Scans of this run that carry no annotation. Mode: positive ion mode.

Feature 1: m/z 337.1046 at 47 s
90.020(122);141.125(287);166.091(207);179.146(152);201.069(171)
215.031(415);250.848(104);251.011(128);256.898(110);262.157(250)
286.938(274);293.005(146);293.189(238);322.229(311);335.194(274)
337.108(1000)

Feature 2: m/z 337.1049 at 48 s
120.046(255);218.070(319);243.980(270);247.112(184);273.079(362)
297.050(262);297.315(206);323.218(199);337.104(1000)

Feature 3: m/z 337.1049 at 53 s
112.039(343);119.052(259);163.149(259);206.060(301);210.969(336)
223.090(189);284.121(301);293.068(217);312.857(301);321.270(266)
335.050(91);337.102(1000)

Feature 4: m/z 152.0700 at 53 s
117.860(187);122.063(358);152.072(1000)

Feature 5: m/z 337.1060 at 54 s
98.954(100);103.087(145);151.150(97);164.859(97);193.127(110)
198.980(110);203.134(112);205.110(107);207.994(122);248.996(105)
251.070(97);285.223(117);293.153(107);295.189(102);305.209(105)
331.852(100);335.219(120);337.106(1000)

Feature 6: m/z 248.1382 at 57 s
134.150(312);135.050(1000);143.082(295);205.155(322);222.047(277)
223.060(250)

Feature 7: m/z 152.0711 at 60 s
74.988(94);111.008(344);152.072(1000)

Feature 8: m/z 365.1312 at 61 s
93.061(44);105.029(55);107.935(44);149.016(50);183.085(45)
213.809(44);227.838(74);231.173(47);243.042(55);251.928(51)
254.887(62);290.151(52);311.060(44);319.001(67);335.108(74)
344.918(55);349.201(62);365.134(1000)

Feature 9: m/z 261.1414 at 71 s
132.101(619);148.992(774);149.009(479);159.102(619);185.927(605)
198.099(535);202.919(352);228.124(831);232.984(380);233.045(436)
242.023(380);242.987(408);243.031(436);244.113(1000);244.996(310)
245.139(408);248.824(352);259.151(352)

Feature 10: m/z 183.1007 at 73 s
97.972(181);111.072(212);111.968(212);114.959(187);124.057(275)
125.063(202);139.832(181);139.992(88);140.039(176);140.995(207)
141.961(502);149.125(212);159.968(57);161.969(197);166.096(197)
181.076(228);183.098(1000)

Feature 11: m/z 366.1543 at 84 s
91.109(821);146.992(928);170.059(1000);188.063(679);218.794(821)
221.073(679);253.308(393);301.154(554);305.852(714);328.828(661)
339.191(304);342.015(518);346.969(607);356.266(607)

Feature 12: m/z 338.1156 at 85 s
202.001(500);262.010(555);262.059(1000);279.038(741);289.914(481)
336.188(444)

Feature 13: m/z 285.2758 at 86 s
137.129(331);148.992(244);151.105(275);159.139(213);177.166(275)
187.128(144);219.021(88);225.023(306);226.261(306);248.233(319)
252.241(88);252.763(62);252.915(88);257.085(325);265.012(181)
273.984(275);283.132(200);285.274(1000)

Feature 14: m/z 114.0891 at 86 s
96.083(300);97.990(216);114.091(1000)

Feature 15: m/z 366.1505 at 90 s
89.065(696);109.022(714);188.071(911);190.855(607);201.088(821)
207.890(714);243.099(821);278.958(1000);320.159(554);322.267(786)
362.102(464);364.226(714)

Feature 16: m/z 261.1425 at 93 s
132.099(796);164.923(1000);193.124(759);196.910(592);205.127(537)
215.132(500);232.076(963);241.227(629);244.077(629);246.055(426)
254.316(963);259.109(611)

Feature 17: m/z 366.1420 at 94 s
144.969(197);167.069(577);183.007(268);184.021(620);190.948(479)
203.224(450);295.293(718);342.383(577);366.144(1000)

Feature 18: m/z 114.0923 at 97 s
81.983(350);87.758(328);114.092(1000)

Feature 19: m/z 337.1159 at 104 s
82.009(852);162.133(519);176.967(593);198.875(556);205.124(704)
209.051(1000);225.113(926);226.210(500);244.998(833);273.947(574)
294.917(519);297.163(611);313.110(759);319.183(852);331.808(648)
332.214(629);334.176(852);335.061(926)

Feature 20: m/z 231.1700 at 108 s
77.069(650);99.873(603);142.008(530);170.111(169);183.107(96)
183.131(265);184.105(470);191.089(241);196.051(361);197.008(265)
197.085(458);211.939(554);212.200(578);215.913(458);225.089(518)
229.116(1000);229.141(169);229.216(385)

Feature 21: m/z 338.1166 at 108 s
79.055(475);97.062(475);263.023(797);294.231(1000);318.064(712)
322.957(254)

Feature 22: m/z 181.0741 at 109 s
97.968(635);126.047(571);126.940(1000);141.957(635);145.956(635)
149.870(413);159.964(619)

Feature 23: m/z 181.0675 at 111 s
95.082(195);97.967(782);111.944(322);123.046(368);124.050(414)
139.073(437);141.957(1000);143.969(586);149.894(655);159.965(425)
177.977(540);179.062(184);179.099(529)

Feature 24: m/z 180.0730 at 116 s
97.966(354);124.044(346);136.950(291);139.964(213);141.960(1000)
143.080(87);158.061(386);159.966(307);159.984(480)

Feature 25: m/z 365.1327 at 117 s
150.026(87);185.981(59);236.166(50);243.099(53);252.109(71)
253.115(71);271.853(72);281.130(66);285.280(61);303.081(55)
305.957(84);321.089(101);321.131(55);325.178(53);341.243(51)
342.166(55);343.397(61);365.135(1000)

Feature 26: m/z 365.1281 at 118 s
127.112(686);161.966(510);180.881(706);225.902(1000);243.098(353)
253.200(686);269.081(647);279.171(941);292.015(569);294.900(471)
296.005(824);303.916(921);307.162(628);309.703(726);335.761(863)
340.416(883);342.177(843);363.257(529)

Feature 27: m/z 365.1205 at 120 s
105.029(1000);138.063(745);207.925(691);227.076(618);247.137(127)
251.089(618);303.979(382);307.089(582);362.659(400);363.179(818)

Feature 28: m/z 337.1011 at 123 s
146.986(125);173.982(176);188.166(153);234.931(136);237.115(97)
237.274(91);241.292(301);257.100(284);281.199(261);282.964(273)
283.919(97);337.105(1000)

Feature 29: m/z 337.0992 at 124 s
105.031(167);214.892(148);296.110(110);311.991(129);317.971(105)
327.381(163);337.103(1000)

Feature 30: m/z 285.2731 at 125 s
113.057(282);139.115(331);179.856(251);213.110(301);222.011(258)
223.175(86);228.833(196);228.897(203);245.022(313);247.227(270)
255.940(270);257.263(307);258.935(221);265.180(196);265.244(209)
283.001(61);285.273(1000)

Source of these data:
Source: Homo sapiens
Mass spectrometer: maXis
Clinical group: healthy
Extract: ethanol-water (1:1)
Material: skin swab
Method: electrospray ionization (positive), C18 reverse phase, maXis Impact
Data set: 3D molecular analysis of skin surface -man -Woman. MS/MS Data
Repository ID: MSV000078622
